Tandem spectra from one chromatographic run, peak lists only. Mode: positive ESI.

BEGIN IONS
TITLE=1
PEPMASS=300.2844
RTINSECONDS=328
104.071 2
105.072 1
213.117 1
221.940 1
252.263 1
257.831 1
282.279 13
283.178 1
283.280 3
300.289 100
END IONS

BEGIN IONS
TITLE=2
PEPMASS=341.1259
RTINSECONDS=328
136.922 58
172.942 100
174.030 44
190.959 37
260.918 50
261.180 39
291.878 38
324.160 41
339.120 46
339.264 39
END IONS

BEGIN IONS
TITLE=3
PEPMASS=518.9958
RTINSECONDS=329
285.193 42
363.132 44
385.794 39
419.857 40
452.354 47
471.805 30
498.490 81
507.493 100
517.003 45
517.308 37
END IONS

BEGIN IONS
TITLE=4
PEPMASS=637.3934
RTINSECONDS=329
103.075 17
147.104 13
160.071 9
161.113 9
175.133 13
221.134 10
245.176 9
482.763 10
635.410 9
637.391 100
END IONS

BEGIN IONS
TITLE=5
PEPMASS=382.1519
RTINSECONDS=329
178.962 25
296.925 29
323.120 69
338.954 27
341.131 100
345.114 24
358.155 27
359.157 88
364.134 44
382.155 68
END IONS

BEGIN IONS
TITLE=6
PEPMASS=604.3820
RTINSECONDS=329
103.077 54
117.088 79
131.071 44
131.106 81
161.112 59
175.132 45
177.113 100
235.150 68
366.319 45
571.306 47
END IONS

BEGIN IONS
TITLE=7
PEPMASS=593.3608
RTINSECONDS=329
103.074 70
117.089 100
131.106 50
133.086 59
175.133 52
177.112 73
238.141 44
311.113 45
439.694 46
461.021 45
END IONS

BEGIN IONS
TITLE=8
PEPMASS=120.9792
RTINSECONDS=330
84.959 100
120.979 16
END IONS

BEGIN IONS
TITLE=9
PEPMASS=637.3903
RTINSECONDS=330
117.090 12
133.083 28
217.089 12
353.152 14
353.828 13
426.897 13
476.169 21
523.262 13
635.406 15
637.393 100
END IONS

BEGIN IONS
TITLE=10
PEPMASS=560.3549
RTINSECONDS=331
89.062 37
103.073 66
117.091 100
131.111 50
158.093 38
161.117 49
165.101 37
213.107 56
438.169 39
479.303 47
END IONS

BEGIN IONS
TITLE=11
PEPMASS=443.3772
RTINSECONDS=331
321.285 4
322.275 7
354.303 5
354.366 2
355.296 3
357.145 2
411.357 35
412.364 2
441.858 3
443.383 100
END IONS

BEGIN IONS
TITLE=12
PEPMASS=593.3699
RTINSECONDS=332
117.091 24
133.082 13
177.103 14
304.185 18
380.897 14
454.748 14
540.383 14
590.893 15
591.390 17
593.367 100
END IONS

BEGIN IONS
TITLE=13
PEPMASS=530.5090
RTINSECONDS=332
95.089 58
104.081 77
169.113 67
225.860 62
355.226 64
364.870 70
433.953 74
435.840 57
469.302 55
527.331 100
END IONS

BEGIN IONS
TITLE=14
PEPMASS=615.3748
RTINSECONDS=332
117.090 43
319.206 17
358.233 17
482.908 19
493.291 18
508.537 17
571.262 16
595.357 16
613.381 26
615.382 100
END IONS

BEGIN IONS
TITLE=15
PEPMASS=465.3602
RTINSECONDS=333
215.136 36
290.895 25
311.118 24
345.336 26
355.938 27
361.868 24
369.887 30
384.888 31
462.375 30
465.363 100
END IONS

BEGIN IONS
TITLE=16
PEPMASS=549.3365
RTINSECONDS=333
109.077 37
117.090 61
133.087 44
147.104 35
205.144 45
273.163 39
493.292 49
546.981 39
547.357 44
549.342 100
END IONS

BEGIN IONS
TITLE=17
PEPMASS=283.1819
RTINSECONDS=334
97.064 68
97.103 77
157.097 82
185.152 64
198.083 96
240.951 80
260.923 100
272.923 77
280.923 79
281.265 91
END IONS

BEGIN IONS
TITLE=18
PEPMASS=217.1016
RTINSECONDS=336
92.899 8
178.984 8
200.194 8
200.946 11
201.115 8
203.019 6
217.102 100
END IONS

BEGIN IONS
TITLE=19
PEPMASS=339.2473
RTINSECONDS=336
204.079 9
285.882 11
288.900 7
292.923 6
294.921 5
298.895 9
320.881 15
320.994 7
337.102 13
339.249 100
END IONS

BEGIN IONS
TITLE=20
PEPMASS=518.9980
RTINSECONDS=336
117.089 73
184.076 100
330.846 49
385.472 50
395.479 81
404.490 48
498.496 95
507.497 61
507.535 50
507.988 85
END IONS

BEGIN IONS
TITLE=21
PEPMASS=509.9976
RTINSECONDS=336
103.068 20
129.081 24
133.097 20
190.117 29
291.106 25
293.343 23
339.980 26
341.120 23
498.500 38
507.496 100
END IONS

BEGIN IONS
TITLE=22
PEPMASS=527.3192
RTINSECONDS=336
131.106 60
373.222 54
384.203 48
435.839 47
464.316 58
510.321 61
512.762 45
525.336 100
525.636 58
527.327 70
END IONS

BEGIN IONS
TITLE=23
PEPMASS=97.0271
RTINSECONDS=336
96.008 34
97.008 100
97.514 36
END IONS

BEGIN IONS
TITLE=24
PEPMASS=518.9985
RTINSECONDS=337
133.086 43
184.067 38
319.191 36
325.101 45
352.882 35
395.483 40
425.832 40
498.495 74
498.995 32
507.494 100
END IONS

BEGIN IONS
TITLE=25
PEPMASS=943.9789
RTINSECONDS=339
302.362 3
571.713 3
609.658 3
730.825 3
747.271 3
749.962 3
772.659 4
814.916 3
841.249 5
943.989 100
END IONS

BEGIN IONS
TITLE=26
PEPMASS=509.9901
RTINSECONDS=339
97.099 26
125.096 22
191.125 23
331.042 27
332.197 29
334.817 22
469.922 28
475.995 22
498.500 36
507.495 100
END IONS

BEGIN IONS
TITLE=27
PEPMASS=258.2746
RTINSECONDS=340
101.078 21
125.134 3
197.075 14
199.146 14
202.925 19
240.269 12
246.914 18
250.923 25
255.771 6
256.296 100
END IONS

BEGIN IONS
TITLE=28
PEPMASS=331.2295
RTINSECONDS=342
145.104 6
209.071 5
271.204 100
272.206 33
272.791 5
291.892 6
304.036 5
308.901 7
320.661 9
320.892 6
END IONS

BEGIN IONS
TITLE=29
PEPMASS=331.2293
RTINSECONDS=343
123.115 61
224.974 82
227.214 68
245.878 74
271.204 100
291.897 47
296.141 47
302.905 61
321.249 58
329.228 57
END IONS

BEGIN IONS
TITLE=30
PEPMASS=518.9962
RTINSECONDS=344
306.306 28
318.832 30
429.339 30
433.955 28
451.489 28
480.482 26
498.499 49
507.500 100
508.002 31
516.334 40
END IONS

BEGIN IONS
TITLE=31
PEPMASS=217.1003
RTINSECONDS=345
98.986 11
157.050 9
174.972 6
183.094 10
186.922 11
188.053 6
199.986 3
217.102 100
END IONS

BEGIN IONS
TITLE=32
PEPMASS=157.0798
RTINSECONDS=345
95.420 2
119.959 10
157.082 100
END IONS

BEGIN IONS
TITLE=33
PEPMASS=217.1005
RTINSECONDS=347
175.974 11
217.103 100
END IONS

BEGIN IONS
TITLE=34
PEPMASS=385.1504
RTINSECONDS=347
175.108 8
213.113 7
243.161 13
261.174 10
287.189 25
305.201 23
367.148 70
368.149 14
369.152 9
385.155 100
END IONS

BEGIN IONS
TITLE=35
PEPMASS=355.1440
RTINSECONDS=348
142.937 36
154.937 29
161.002 32
172.945 49
190.951 100
208.963 50
267.216 27
275.197 28
309.069 32
319.124 26
END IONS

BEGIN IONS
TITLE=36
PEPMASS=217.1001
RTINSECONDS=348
83.119 13
167.016 14
174.971 11
183.167 10
217.101 100
END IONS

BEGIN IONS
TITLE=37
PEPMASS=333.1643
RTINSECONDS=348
205.156 8
245.126 14
253.173 8
253.213 100
254.221 18
255.217 14
279.168 7
287.027 10
313.195 12
331.201 6
END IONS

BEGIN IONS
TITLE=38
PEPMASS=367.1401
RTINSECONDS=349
225.154 20
241.140 13
243.162 17
261.170 23
287.190 58
305.201 26
323.210 12
349.138 16
350.140 15
367.145 100
END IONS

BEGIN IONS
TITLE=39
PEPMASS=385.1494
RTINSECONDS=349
241.149 8
243.161 26
244.162 7
261.170 28
287.190 53
305.198 18
349.137 14
367.144 99
368.150 16
385.154 100
END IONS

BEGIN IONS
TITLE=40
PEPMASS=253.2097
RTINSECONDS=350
97.099 70
111.120 44
123.119 81
124.035 88
177.098 100
190.222 15
191.178 60
222.915 81
234.934 98
END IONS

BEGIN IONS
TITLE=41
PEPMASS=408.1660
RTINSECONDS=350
261.174 32
279.183 29
287.192 29
303.164 36
304.182 15
353.136 17
367.141 94
368.145 16
385.160 100
386.162 19
END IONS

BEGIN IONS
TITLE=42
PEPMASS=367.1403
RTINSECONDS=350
99.984 11
243.165 33
259.152 11
261.172 33
279.186 11
287.188 71
288.192 17
305.197 27
349.134 12
367.144 100
END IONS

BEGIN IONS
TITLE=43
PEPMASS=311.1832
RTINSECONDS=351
85.098 100
99.115 33
101.061 31
127.143 80
163.003 27
208.101 39
260.910 43
293.228 30
302.902 31
309.141 51
END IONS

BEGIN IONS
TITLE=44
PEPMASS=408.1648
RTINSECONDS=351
244.174 56
259.156 70
287.177 46
287.201 77
303.161 61
329.898 49
367.150 62
368.155 57
385.152 100
386.170 49
END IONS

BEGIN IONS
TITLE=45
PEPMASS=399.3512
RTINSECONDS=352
296.294 100
297.296 25
298.303 2
329.887 2
END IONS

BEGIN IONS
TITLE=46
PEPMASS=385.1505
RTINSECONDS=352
223.132 25
241.147 22
243.162 31
269.175 19
277.169 14
287.190 33
305.199 17
367.144 82
372.967 13
385.154 100
END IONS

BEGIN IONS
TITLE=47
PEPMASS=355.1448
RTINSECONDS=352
138.918 67
279.223 67
288.909 64
296.292 73
302.199 69
311.199 73
317.912 100
321.160 66
336.022 67
349.305 64
END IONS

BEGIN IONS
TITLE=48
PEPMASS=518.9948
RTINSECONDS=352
123.115 19
250.922 23
320.972 27
440.173 20
471.898 18
498.488 56
507.499 100
507.667 19
511.027 22
517.333 79
END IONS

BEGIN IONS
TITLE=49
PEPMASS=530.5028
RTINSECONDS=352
101.062 53
187.196 32
262.923 38
315.338 32
498.977 33
507.498 100
507.998 35
509.358 33
516.508 53
519.001 48
END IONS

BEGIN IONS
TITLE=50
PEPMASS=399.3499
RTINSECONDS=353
270.989 3
288.984 3
296.294 100
297.300 23
302.897 3
335.181 3
353.236 3
365.989 4
389.021 5
397.350 4
END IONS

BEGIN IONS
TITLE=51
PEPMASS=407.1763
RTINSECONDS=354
233.179 58
259.999 53
326.901 54
348.860 53
355.155 79
362.295 80
382.690 70
384.171 88
387.151 67
405.170 100
END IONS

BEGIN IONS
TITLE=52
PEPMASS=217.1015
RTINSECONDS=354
80.948 12
151.939 11
169.198 2
175.972 13
217.105 100
END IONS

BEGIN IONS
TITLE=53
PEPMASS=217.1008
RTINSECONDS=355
137.112 2
157.085 13
160.988 9
176.071 7
217.102 100
END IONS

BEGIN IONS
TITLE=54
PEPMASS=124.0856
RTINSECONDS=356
87.955 11
124.085 100
END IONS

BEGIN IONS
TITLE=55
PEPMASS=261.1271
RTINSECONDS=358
137.007 4
183.096 7
184.098 5
196.079 4
203.032 5
227.989 5
243.124 4
259.085 5
261.130 100
END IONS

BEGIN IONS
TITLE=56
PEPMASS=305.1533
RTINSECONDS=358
131.000 9
139.110 10
244.953 6
247.078 6
253.187 8
266.170 9
271.198 7
286.147 10
289.225 14
305.158 100
END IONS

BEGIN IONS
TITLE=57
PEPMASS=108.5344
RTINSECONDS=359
81.520 27
89.505 23
89.963 27
97.520 24
98.512 100
98.722 5
99.530 28
END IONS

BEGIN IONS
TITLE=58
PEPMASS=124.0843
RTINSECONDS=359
106.005 14
124.087 100
END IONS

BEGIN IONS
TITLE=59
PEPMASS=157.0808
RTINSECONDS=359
111.914 4
143.663 4
157.084 100
END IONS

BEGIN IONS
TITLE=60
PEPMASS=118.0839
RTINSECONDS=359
79.387 2
118.086 100
END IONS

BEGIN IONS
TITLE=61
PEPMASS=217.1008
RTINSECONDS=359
84.955 6
95.084 2
185.952 16
205.115 11
217.103 100
END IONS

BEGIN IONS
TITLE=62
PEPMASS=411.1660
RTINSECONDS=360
243.160 9
261.175 8
287.188 10
329.201 7
331.214 24
332.213 5
349.225 10
393.161 10
395.206 5
411.171 100
END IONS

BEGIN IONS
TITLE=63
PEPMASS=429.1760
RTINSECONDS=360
223.141 8
225.152 24
243.158 7
261.168 8
287.184 14
331.216 10
349.223 9
393.159 24
394.166 7
411.169 100
END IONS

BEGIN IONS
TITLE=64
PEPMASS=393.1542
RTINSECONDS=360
223.137 46
243.160 82
261.171 54
269.181 49
287.187 77
297.237 71
331.217 83
349.220 100
377.193 33
393.154 82
END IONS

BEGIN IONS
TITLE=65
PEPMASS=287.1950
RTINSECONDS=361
106.077 14
139.076 16
212.911 14
245.176 13
261.172 11
271.118 4
271.223 13
275.081 10
277.168 16
287.195 100
END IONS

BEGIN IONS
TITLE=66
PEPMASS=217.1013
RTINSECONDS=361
159.104 9
217.103 100
END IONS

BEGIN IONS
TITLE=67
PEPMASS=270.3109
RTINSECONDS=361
85.102 83
127.140 78
155.110 78
171.059 78
182.943 79
214.109 67
225.075 78
258.088 84
261.066 100
261.925 70
END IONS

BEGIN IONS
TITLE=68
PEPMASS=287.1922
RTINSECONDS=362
123.116 20
212.081 24
220.935 23
232.928 20
248.101 19
248.883 24
255.059 21
269.917 37
285.277 22
287.194 100
END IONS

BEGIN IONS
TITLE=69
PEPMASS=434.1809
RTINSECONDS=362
111.081 8
287.191 8
331.223 20
371.882 9
393.163 17
402.164 8
411.169 100
411.675 10
412.177 22
429.182 41
END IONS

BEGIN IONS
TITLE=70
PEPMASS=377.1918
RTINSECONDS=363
153.985 6
169.034 7
276.908 6
297.236 100
298.238 34
305.045 8
314.067 9
314.835 6
357.187 7
375.249 8
END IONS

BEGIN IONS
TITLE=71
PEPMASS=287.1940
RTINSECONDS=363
106.086 59
109.119 40
123.116 100
201.165 49
231.089 45
251.090 48
266.943 48
268.129 44
271.232 56
279.958 45
END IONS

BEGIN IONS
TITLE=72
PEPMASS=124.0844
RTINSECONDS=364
88.950 34
124.087 100
END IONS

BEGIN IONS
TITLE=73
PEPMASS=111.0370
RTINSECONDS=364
100.037 97
111.038 100
END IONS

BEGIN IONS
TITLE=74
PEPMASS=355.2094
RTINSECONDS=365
107.070 100
187.027 19
203.019 10
212.918 13
269.919 15
288.915 13
299.053 10
321.250 11
327.909 11
330.383 12
END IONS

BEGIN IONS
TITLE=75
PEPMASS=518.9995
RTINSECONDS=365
155.975 25
187.008 28
315.664 44
340.875 36
424.849 27
437.254 28
498.480 38
500.505 28
507.494 100
507.997 30
END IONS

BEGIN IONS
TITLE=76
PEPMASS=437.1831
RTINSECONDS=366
217.893 7
240.982 7
261.175 16
331.221 9
357.239 7
375.239 49
376.243 14
419.172 8
425.757 7
437.188 100
END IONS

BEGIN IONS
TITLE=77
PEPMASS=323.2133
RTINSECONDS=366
89.060 95
179.101 61
243.097 91
243.943 100
292.678 60
296.099 52
300.082 64
302.255 69
304.081 93
321.252 71
END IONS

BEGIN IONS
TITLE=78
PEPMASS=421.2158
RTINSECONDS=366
104.068 3
189.160 3
240.114 4
341.264 100
342.270 22
343.270 6
383.144 3
401.152 3
403.201 3
419.174 16
END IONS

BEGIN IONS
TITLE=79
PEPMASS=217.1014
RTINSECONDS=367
174.977 9
182.127 10
198.190 12
217.103 100
END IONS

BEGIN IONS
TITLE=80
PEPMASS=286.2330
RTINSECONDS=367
76.040 100
85.099 5
109.102 6
123.114 6
138.135 5
193.189 9
211.204 85
211.249 6
212.203 7
286.236 85
END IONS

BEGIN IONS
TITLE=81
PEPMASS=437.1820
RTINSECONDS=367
241.143 7
243.160 11
261.171 18
287.188 15
331.221 13
341.265 19
357.229 9
375.246 26
419.180 30
437.187 100
END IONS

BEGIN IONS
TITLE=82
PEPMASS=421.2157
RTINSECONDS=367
104.071 4
200.074 3
213.165 3
277.013 3
341.265 100
342.268 13
360.259 2
365.137 4
402.171 3
419.179 26
END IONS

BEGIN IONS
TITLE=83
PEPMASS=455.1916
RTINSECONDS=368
225.150 18
243.159 13
287.186 11
305.196 11
331.213 18
375.246 23
437.187 100
438.192 24
439.180 13
455.197 63
END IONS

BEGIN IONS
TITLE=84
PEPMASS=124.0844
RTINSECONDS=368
108.538 28
124.086 100
END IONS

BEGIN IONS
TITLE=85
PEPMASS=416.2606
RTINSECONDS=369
151.099 19
208.093 20
277.007 22
285.354 21
285.900 18
319.283 100
320.289 17
327.881 17
355.265 18
356.272 18
END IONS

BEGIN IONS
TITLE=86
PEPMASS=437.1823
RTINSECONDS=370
243.162 5
261.173 6
331.212 6
349.226 5
357.235 6
375.241 8
419.175 24
420.178 9
421.222 6
437.185 100
END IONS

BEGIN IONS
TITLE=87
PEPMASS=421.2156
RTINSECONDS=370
270.969 4
341.265 100
342.269 18
365.149 6
392.654 5
401.158 5
402.990 4
408.017 6
419.176 15
421.220 8
END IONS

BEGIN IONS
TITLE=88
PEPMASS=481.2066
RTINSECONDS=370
223.134 30
243.158 63
261.172 66
287.187 31
313.203 38
331.215 53
375.242 63
401.254 30
419.265 100
420.271 39
END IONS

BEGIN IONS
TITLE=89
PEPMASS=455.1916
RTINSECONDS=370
112.071 14
245.163 11
285.172 12
287.192 12
331.225 13
373.189 12
377.874 13
417.097 10
437.190 100
455.193 41
END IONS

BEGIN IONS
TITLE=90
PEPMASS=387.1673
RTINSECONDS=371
91.054 7
95.055 7
190.953 14
331.887 10
351.153 19
367.892 7
369.157 100
370.173 10
371.162 9
387.173 86
END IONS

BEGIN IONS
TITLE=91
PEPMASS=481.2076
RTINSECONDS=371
241.153 3
259.157 3
261.164 7
288.190 3
331.212 4
375.250 4
401.258 6
419.268 14
420.268 5
481.213 100
END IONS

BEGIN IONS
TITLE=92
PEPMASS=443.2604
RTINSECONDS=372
120.064 5
133.085 24
195.119 10
363.271 6
363.308 100
364.315 38
381.273 11
432.690 5
437.174 5
441.306 9
END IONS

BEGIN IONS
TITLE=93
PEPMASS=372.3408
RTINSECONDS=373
176.931 1
192.946 2
208.964 2
283.263 84
284.267 24
284.806 1
285.274 1
340.208 2
370.283 2
372.346 100
END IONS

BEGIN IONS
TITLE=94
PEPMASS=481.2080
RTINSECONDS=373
243.164 5
261.172 8
269.176 4
287.192 6
305.199 5
331.214 5
357.228 4
375.250 6
419.271 12
481.215 100
END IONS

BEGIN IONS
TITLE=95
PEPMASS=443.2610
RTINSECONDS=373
89.063 10
133.085 13
177.110 18
195.121 21
363.306 100
364.312 41
381.302 9
419.157 8
419.183 12
438.226 9
END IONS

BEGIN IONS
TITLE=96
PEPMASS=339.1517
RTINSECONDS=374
98.061 10
171.042 11
181.047 9
220.933 12
250.941 10
263.080 9
298.917 10
302.901 19
337.110 15
339.156 100
END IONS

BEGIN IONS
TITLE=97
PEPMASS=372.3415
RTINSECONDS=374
154.931 2
172.946 2
175.974 2
262.900 2
283.262 100
283.305 2
284.265 20
285.267 4
370.170 3
372.345 98
END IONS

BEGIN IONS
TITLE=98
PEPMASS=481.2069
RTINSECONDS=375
177.096 12
225.147 14
243.161 15
287.191 14
305.198 12
313.194 12
375.238 16
401.264 18
444.306 11
481.213 100
END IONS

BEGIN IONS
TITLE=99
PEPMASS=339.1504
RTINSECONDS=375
172.988 9
201.188 11
238.986 7
239.936 10
309.130 6
312.908 6
314.137 7
316.134 8
337.112 7
339.154 100
END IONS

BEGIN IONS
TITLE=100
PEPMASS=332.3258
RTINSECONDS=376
91.054 3
224.889 1
240.266 13
241.269 2
242.277 1
258.245 1
287.155 1
309.124 1
317.907 1
332.330 100
END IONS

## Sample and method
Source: Homo sapiens
MS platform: maXis
Preparation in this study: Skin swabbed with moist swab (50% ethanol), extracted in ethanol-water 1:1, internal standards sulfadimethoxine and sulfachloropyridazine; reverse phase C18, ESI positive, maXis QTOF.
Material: facial skin swab
Method: C18 reverse phase, ESI positive, maXis
Clinical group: healthy
Extract: ethanol-water 1:1
Study: Shiseido skin samples
Repository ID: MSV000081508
